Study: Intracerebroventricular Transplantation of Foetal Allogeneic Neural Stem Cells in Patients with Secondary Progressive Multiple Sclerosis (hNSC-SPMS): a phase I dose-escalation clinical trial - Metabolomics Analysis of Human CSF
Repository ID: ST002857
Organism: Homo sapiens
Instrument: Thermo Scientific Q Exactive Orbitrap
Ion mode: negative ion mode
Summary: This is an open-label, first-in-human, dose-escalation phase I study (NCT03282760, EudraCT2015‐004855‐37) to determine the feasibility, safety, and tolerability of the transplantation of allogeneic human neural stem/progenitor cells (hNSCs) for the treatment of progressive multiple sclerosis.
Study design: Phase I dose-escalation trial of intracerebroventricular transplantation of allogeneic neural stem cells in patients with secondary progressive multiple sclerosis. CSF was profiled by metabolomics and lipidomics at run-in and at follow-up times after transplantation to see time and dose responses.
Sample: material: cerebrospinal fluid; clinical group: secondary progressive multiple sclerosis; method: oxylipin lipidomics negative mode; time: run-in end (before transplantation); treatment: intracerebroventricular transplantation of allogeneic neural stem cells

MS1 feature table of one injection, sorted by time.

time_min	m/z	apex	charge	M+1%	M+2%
5.49	761.1320	4.9e4	1	73	57
5.49	233.0280	4.8e4	-	-	-
5.49	748.1468	2.9e4	1	65	43
5.50	597.0803	5.6e4	1	52	-
5.50	159.0085	4.2e4	-	-	-
5.50	775.1847	2.3e4	-	-	-
5.50	568.3622	7.3e4	1	38	-
5.50	685.4175	2.4e4	-	-	-
5.51	691.4279	4.8e4	1	44	-
5.51	327.2331	2.3e5	1	26	-
5.51	316.9481	3.8e4	-	-	-
5.51	395.2202	3.0e4	-	-	-
5.51	557.4786	2.4e4	-	-	-
5.51	375.0598	2.1e4	-	-	-
5.52	112.9843	3.0e5	-	-	-
5.52	283.2644	2.3e5	-	-	-
5.52	659.0271	1.4e5	1	59	45
5.52	323.2206	8.4e4	1	21	-
5.52	732.0673	7.9e4	1	68	-
5.52	248.9602	6.9e4	-	-	-
5.52	585.5104	6.5e4	1	42	-
5.52	643.0862	4.1e4	1	54	-
5.52	613.5416	3.9e4	1	41	-
5.52	299.2590	3.6e4	-	-	-
5.52	358.0139	2.9e4	-	-	-
5.52	470.1978	2.6e4	-	-	-
5.52	429.1952	2.2e4	-	-	-
5.52	579.0705	2.2e4	1	49	-
5.52	129.9746	2.1e4	-	-	-
5.53	115.9194	2.4e5	-	-	-
5.53	103.0387	8.4e4	-	-	-
5.53	297.2437	7.1e4	1	19	-
5.53	717.4441	2.9e4	1	51	-
5.53	583.0277	2.9e4	-	-	-
5.53	352.2859	2.7e4	-	-	-
5.54	649.0542	5.6e4	-	-	-
5.54	655.0685	4.8e4	1	64	56
5.54	659.0821	2.9e4	1	43	-
5.54	216.1237	2.5e4	-	-	-
5.55	613.0762	2.2e5	1	55	40
5.55	651.0517	4.2e4	-	-	-
5.55	433.0301	4.0e4	-	-	-
5.55	283.9944	2.2e4	-	-	-
5.55	498.0933	5.0e4	-	-	-
5.56	146.9820	5.2e4	-	-	-
5.56	343.0529	3.0e4	-	-	-
5.56	739.0877	1.9e5	1	59	46
5.57	557.0597	2.1e5	1	41	66
5.57	785.0930	1.0e5	1	58	71
5.57	723.1288	9.8e4	1	52	-
5.57	387.0975	9.6e4	1	30	-
5.57	649.0351	7.6e4	1	45	36
5.57	755.1332	6.6e4	-	-	-
5.57	775.1474	5.2e4	1	55	70
5.57	642.1087	3.2e4	-	-	-
5.57	740.1221	3.1e4	1	61	85
5.57	747.1194	2.5e4	-	-	-
5.57	589.0709	2.5e4	-	-	-
5.58	490.9965	3.1e5	1	39	31
5.58	734.0961	1.7e5	1	56	45
5.58	240.0637	1.0e5	-	-	-
5.58	457.3173	6.1e4	1	25	-
5.58	759.1146	6.0e4	1	60	-
5.58	641.1077	4.7e4	-	-	-
5.58	163.0606	4.3e4	-	-	-
5.58	525.0782	4.0e4	-	-	-
5.58	627.0559	3.8e4	1	54	37
5.58	159.8929	3.3e4	-	-	-
5.58	748.1455	2.6e4	1	75	-
5.58	584.0788	2.4e4	-	-	-
5.58	738.0928	2.3e4	-	-	-
5.58	565.0165	2.2e4	-	-	-
5.58	657.0474	1.3e5	-	-	-
5.58	611.1147	9.7e4	1	38	27
5.58	658.0482	9.0e4	-	-	-
5.58	659.0487	6.7e4	2	48	-
5.58	729.0861	5.4e4	-	-	-
5.58	775.1843	4.4e4	1	62	40
5.58	625.1304	2.8e4	-	-	-
5.58	201.1490	2.3e4	-	-	-
5.58	250.1447	2.1e4	-	-	-
5.59	474.1921	5.9e4	-	-	-
5.59	747.0954	3.1e4	-	-	-
5.59	523.0616	9.5e4	-	-	-
5.59	595.1013	6.9e4	1	60	-
5.59	185.1176	5.0e4	-	-	-
5.59	585.1170	3.5e4	-	-	-
5.59	565.1093	3.2e4	-	-	-
5.59	108.0441	2.4e4	-	-	-
5.59	269.2486	2.1e4	-	-	-
5.60	573.0907	1.7e5	1	41	59
5.60	509.0100	1.6e5	1	34	-
5.60	421.0300	1.4e5	-	-	-
5.60	269.2124	1.3e5	-	-	-
5.60	451.0580	1.3e5	-	-	-
5.60	302.9849	1.1e5	-	-	-
5.60	407.2651	1.0e5	1	26	-
5.60	139.0059	1.0e5	-	-	-
5.60	429.1951	1.0e5	1	27	-
5.60	511.2338	9.8e4	-	-	-
5.60	667.5332	9.7e4	-	-	-
5.60	627.1469	8.6e4	1	51	31
5.60	463.2341	8.5e4	-	-	-
5.60	519.1033	8.3e4	1	47	-
5.60	515.0516	7.8e4	-	-	-
5.60	171.1018	7.2e4	-	-	-
5.60	470.1978	7.0e4	1	38	-
5.60	418.9594	6.3e4	-	-	-
5.60	227.2013	6.1e4	-	-	-
5.60	199.1333	5.5e4	-	-	-
5.60	524.0620	5.4e4	-	-	-
5.60	162.8925	5.3e4	-	-	-
5.60	501.1514	4.9e4	-	-	-
5.60	143.0702	4.6e4	-	-	-
5.60	187.0969	4.5e4	-	-	-
5.60	230.9452	4.4e4	-	-	-
5.60	475.1601	4.3e4	-	-	-
5.60	348.9905	4.1e4	-	-	-
5.60	584.1185	4.1e4	-	-	-
5.60	164.0820	4.0e4	-	-	-
5.60	538.1849	3.6e4	-	-	-
5.60	311.2018	3.5e4	-	-	-
5.60	298.1565	3.4e4	-	-	-
5.60	138.0549	3.3e4	-	-	-
5.60	173.1174	2.8e4	-	-	-
5.60	131.0338	2.5e4	-	-	-
5.60	412.1920	2.5e4	-	-	-
5.60	171.0656	2.4e4	-	-	-
5.60	469.1614	2.4e4	-	-	-
5.60	229.1441	2.2e4	-	-	-
5.60	586.5139	2.1e4	-	-	-
5.60	313.1646	2.0e4	-	-	-
5.61	112.9843	3.1e5	-	-	-
5.61	323.2206	9.0e4	-	-	-
5.61	725.0877	8.5e4	1	52	84
5.61	504.1509	6.3e4	-	-	-
5.61	151.0502	5.2e4	-	-	-
5.61	506.1503	4.5e4	-	-	-
5.61	475.2892	2.8e4	-	-	-
5.61	303.2331	3.1e5	1	24	-
5.61	191.0190	8.8e4	-	-	-
5.61	145.0495	7.7e4	-	-	-
5.61	281.2486	6.6e4	-	-	-
5.62	241.2169	1.2e5	-	-	-
5.62	375.0591	1.0e5	-	-	-
5.62	103.0387	9.8e4	-	-	-
5.63	281.0158	2.7e5	-	-	-
5.63	431.1226	2.4e5	-	-	-
5.63	339.0022	2.4e5	1	37	-
5.63	120.8254	2.2e5	-	-	-
5.63	529.1038	2.1e5	-	-	-
5.63	639.1276	2.0e5	-	-	-
5.63	115.4046	2.0e5	-	-	-
5.63	461.3875	1.9e5	-	-	-
5.63	506.9187	1.9e5	-	-	-
5.63	550.1311	1.5e5	-	-	-
5.63	567.1607	1.5e5	-	-	-
5.63	640.1270	1.5e5	-	-	-
5.63	208.9756	1.4e5	-	-	-
5.63	653.0883	1.4e5	-	-	-
5.63	643.0852	1.3e5	-	-	-
5.63	159.9746	1.3e5	-	-	-
5.63	507.9128	1.2e5	-	-	-
5.63	507.4351	1.2e5	-	-	-
5.63	355.0324	1.1e5	-	-	-
5.63	120.9595	1.0e5	-	-	-
5.63	120.9417	8.8e4	-	-	-
5.63	345.0321	7.2e4	-	-	-
5.63	117.9274	7.1e4	-	-	-
5.63	460.8363	2.4e5	-	-	-
5.63	448.0834	1.7e5	-	-	-
5.63	301.0057	1.1e5	-	-	-
5.63	284.9914	6.7e4	-	-	-
5.64	633.0565	2.7e5	1	53	72
5.64	549.1309	2.3e5	-	-	-
5.64	537.1333	2.1e5	-	-	-
5.64	393.0703	1.5e5	-	-	-
5.64	462.3884	9.4e4	-	-	-
5.64	560.1486	9.1e4	-	-	-
5.65	566.1630	1.5e5	-	-	-
5.65	477.0729	7.1e4	-	-	-
5.65	491.0905	9.8e4	-	-	-
5.65	579.1798	8.1e4	-	-	-
5.66	595.1008	4.5e4	-	-	-
5.66	449.0442	2.4e5	1	32	-
5.66	525.0773	1.2e5	-	-	-
5.66	537.0778	9.7e4	-	-	-
5.66	546.1318	8.1e4	-	-	-
5.66	570.0877	5.9e4	-	-	-
5.68	418.9598	1.5e5	-	-	-
5.68	761.1309	1.1e5	-	-	-
5.68	378.2760	7.7e4	-	-	-
5.68	422.1905	7.3e4	-	-	-
5.68	312.5060	3.2e5	-	-	-
5.68	509.0103	2.9e5	1	36	-
5.68	581.0503	2.8e5	-	-	-
5.68	167.0192	2.1e5	-	-	-
5.68	211.0458	1.9e5	-	-	-
5.68	582.0493	1.9e5	1	55	-
5.68	490.9974	1.6e5	1	40	-
